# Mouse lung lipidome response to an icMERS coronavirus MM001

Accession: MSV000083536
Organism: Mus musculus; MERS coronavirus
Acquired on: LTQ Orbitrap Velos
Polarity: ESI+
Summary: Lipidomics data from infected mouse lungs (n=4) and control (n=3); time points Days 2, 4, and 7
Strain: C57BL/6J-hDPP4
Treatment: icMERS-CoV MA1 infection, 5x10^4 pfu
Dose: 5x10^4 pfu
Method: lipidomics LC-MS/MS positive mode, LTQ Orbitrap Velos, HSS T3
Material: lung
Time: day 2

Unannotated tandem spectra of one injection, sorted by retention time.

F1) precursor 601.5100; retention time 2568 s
269.2647[42] / 270.2531[83] / 271.2395[42] / 313.2751[570] / 314.3196[1000] / 315.3262[583] / 583.7223[39]

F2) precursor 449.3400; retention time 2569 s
85.0930[42] / 109.0499[59] / 123.1577[115] / 141.0547[47] / 165.1593[49] / 193.2085[67] / 291.2717[74] / 308.2702[95] / 309.3394[51] / 313.3159[165] / 393.1689[41] / 413.4926[80] / 431.4386[1000] / 432.4336[189]

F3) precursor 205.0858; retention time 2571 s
107.9456[1000] / 153.1516[976]

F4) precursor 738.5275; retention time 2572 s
184.0441[817] / 364.3926[189] / 375.3440[750] / 465.4539[673] / 468.4754[968] / 475.4796[192] / 597.6526[515] / 602.6490[560] / 605.4713[295] / 680.2773[209] / 703.5732[665] / 706.7288[214] / 720.6340[1000] / 721.6056[509]

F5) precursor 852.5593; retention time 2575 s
184.0718[125] / 549.6112[60] / 605.5625[49] / 667.6055[365] / 711.7360[59] / 757.2277[63] / 765.5421[185] / 789.8297[53] / 793.6440[55] / 794.6669[62] / 817.9178[117] / 820.7633[106] / 834.6892[1000] / 835.5289[138]

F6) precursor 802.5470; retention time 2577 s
184.0600[1000] / 361.3713[104] / 442.3377[361] / 661.7216[153] / 744.6537[66] / 784.7290[570]

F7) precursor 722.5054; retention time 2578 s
184.0775[721] / 267.2576[53] / 359.3210[425] / 364.3312[1000] / 581.6307[240] / 704.6451[745] / 705.6156[79]

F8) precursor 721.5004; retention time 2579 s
184.0732[1000] / 185.0773[104] / 186.0787[30]

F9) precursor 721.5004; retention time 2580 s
184.0304[1000] / 359.3773[72] / 364.3658[59] / 496.6008[119] / 497.5207[40] / 549.6139[345] / 581.6683[87] / 606.7197[71] / 661.7809[35] / 662.9753[35] / 663.6532[34] / 703.6494[253] / 704.5773[905] / 705.5562[92]

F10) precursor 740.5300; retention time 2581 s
183.9757[415] / 351.3102[227] / 376.3074[136] / 377.3757[114] / 380.2956[238] / 402.1799[431] / 523.5126[636] / 598.8009[153] / 599.5677[879] / 682.5674[160] / 687.5599[125] / 705.7123[126] / 722.6295[1000] / 723.5331[712]

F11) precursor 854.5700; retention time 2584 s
184.1058[65] / 341.3783[49] / 623.6744[116] / 624.7120[120] / 669.6689[1000] / 713.7675[100] / 749.7793[42] / 756.7520[41] / 796.8138[81] / 818.6951[60] / 819.6586[67] / 822.6761[50] / 836.6724[486] / 837.7944[126]

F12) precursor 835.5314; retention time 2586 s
184.0996[97] / 537.4670[68] / 576.6776[164] / 599.6216[285] / 649.6534[67] / 650.6595[89] / 651.6722[1000] / 695.7795[78] / 778.8003[117] / 783.8057[141] / 801.7291[560] / 804.7577[180] / 818.7318[477] / 819.8097[181]

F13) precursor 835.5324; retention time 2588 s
184.1477[62] / 575.6375[192] / 579.3061[40] / 649.7796[91] / 650.6542[1000] / 651.6213[31] / 699.8715[32] / 800.7828[32] / 803.8473[81] / 817.7201[121]

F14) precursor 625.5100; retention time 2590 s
159.1119[142] / 169.1035[147] / 171.0747[138] / 185.1089[137] / 201.1393[147] / 239.2392[152] / 240.2205[169] / 294.3004[149] / 313.2971[629] / 314.3206[1000] / 315.3187[601] / 368.3356[245] / 369.3551[271] / 607.5358[211]

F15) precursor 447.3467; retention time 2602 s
141.0943[914] / 149.1242[66] / 167.1660[37] / 287.9118[50] / 289.1904[870] / 307.2439[1000]

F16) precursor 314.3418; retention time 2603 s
140.9779[1000] / 180.1676[336] / 205.2293[409] / 226.1660[267] / 237.1608[361] / 238.2857[563] / 251.2606[812] / 269.2651[313] / 272.1744[398] / 273.0064[318] / 298.0269[301] / 311.2419[400]

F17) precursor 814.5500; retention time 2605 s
184.1454[1000] / 185.1555[108] / 625.7773[70] / 629.8135[363] / 634.5350[78] / 659.7890[99] / 666.1807[68] / 673.6906[270] / 674.5090[83] / 756.7047[78] / 782.8730[192] / 796.6959[747] / 797.7482[234] / 814.5552[443]

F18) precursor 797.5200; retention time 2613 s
184.0118[409] / 185.0701[58] / 313.2302[58] / 314.2704[76] / 368.2914[61] / 369.2887[53] / 550.6438[65] / 601.7372[55] / 602.6145[131] / 623.6138[115] / 624.6891[170] / 625.5743[1000] / 643.7352[77] / 779.6812[118]

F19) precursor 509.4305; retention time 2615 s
95.0854[725] / 97.1022[668] / 106.9176[517] / 109.1011[672] / 123.1167[1000] / 138.1266[620] / 155.1188[884] / 157.1620[517] / 183.1490[622] / 187.1445[707] / 216.1879[532] / 280.0154[551] / 399.1261[566] / 479.9253[601]

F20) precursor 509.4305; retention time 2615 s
171.1471[45] / 185.1341[44] / 411.3972[56] / 447.4622[48] / 449.4415[171] / 450.3951[69] / 451.4866[155] / 453.3419[68] / 465.4710[48] / 473.5141[78] / 477.5135[67] / 481.5218[43] / 491.4354[1000] / 492.5450[299]

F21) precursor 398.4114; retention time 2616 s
199.0884[124] / 227.2600[80] / 255.2044[274] / 272.2420[33] / 299.2383[790] / 324.3944[47] / 339.4069[37] / 340.3293[41] / 352.3295[273] / 353.4296[248] / 356.2704[58] / 367.4050[42] / 381.4137[1000] / 382.1313[68]

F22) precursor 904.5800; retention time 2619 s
599.6676[882] / 623.5782[167] / 731.5919[181] / 732.5371[862] / 733.5988[279] / 844.7819[149] / 845.9598[269] / 846.7770[539] / 851.7163[124] / 868.9507[119] / 869.8757[224] / 872.7771[114] / 886.7600[1000] / 887.8888[525]

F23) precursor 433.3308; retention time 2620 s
85.1155[229] / 127.0993[443] / 141.0845[492] / 148.9859[330] / 181.0601[60] / 275.1232[871] / 289.1389[1000] / 293.1952[180] / 307.2992[635] / 320.9771[259] / 322.9547[211] / 377.3421[55] / 415.4174[663] / 416.3423[195]

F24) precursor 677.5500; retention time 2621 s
184.0736[1000] / 185.0773[275] / 186.0779[118]

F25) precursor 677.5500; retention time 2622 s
184.0332[1000] / 185.0392[356] / 186.0115[140] / 555.4272[103] / 621.4638[64] / 659.6717[209]

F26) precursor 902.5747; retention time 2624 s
306.3523[55] / 590.5424[75] / 623.8121[152] / 625.7291[92] / 660.7347[60] / 717.8032[57] / 730.6200[218] / 731.5880[294] / 740.5753[77] / 804.7140[151] / 844.7728[1000] / 868.0037[83] / 884.5608[202] / 885.6558[231]

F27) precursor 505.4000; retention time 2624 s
169.1898[54] / 267.1976[59] / 297.7954[55] / 357.7029[54] / 387.9653[56] / 417.5063[95] / 447.4866[118] / 449.5395[204] / 457.9441[101] / 460.3978[97] / 470.7292[88] / 487.5760[1000] / 488.5793[147] / 497.1242[92]

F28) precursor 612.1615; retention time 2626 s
149.0449[1000] / 167.0555[209] / 221.0841[229] / 239.0949[102] / 285.0098[131] / 287.0069[101] / 299.0614[132] / 355.0700[292] / 356.0704[162] / 357.0680[460] / 359.0293[101] / 400.9843[216] / 418.9946[153] / 475.0037[198]

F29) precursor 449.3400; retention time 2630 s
86.1078[67] / 141.1319[270] / 151.1288[70] / 290.3436[138] / 291.3333[199] / 307.2766[75] / 308.3689[191] / 309.2567[312] / 313.3326[501] / 314.3893[75] / 323.3719[90] / 389.4352[76] / 431.4667[1000] / 432.4480[99]

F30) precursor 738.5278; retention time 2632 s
375.3973[193] / 455.2655[265] / 457.4463[169] / 468.4720[1000] / 585.0286[152] / 597.0414[152] / 597.6633[806] / 602.6647[269] / 644.6229[204] / 662.6860[245] / 675.7321[420] / 680.8462[289] / 695.5569[159] / 720.7213[263]
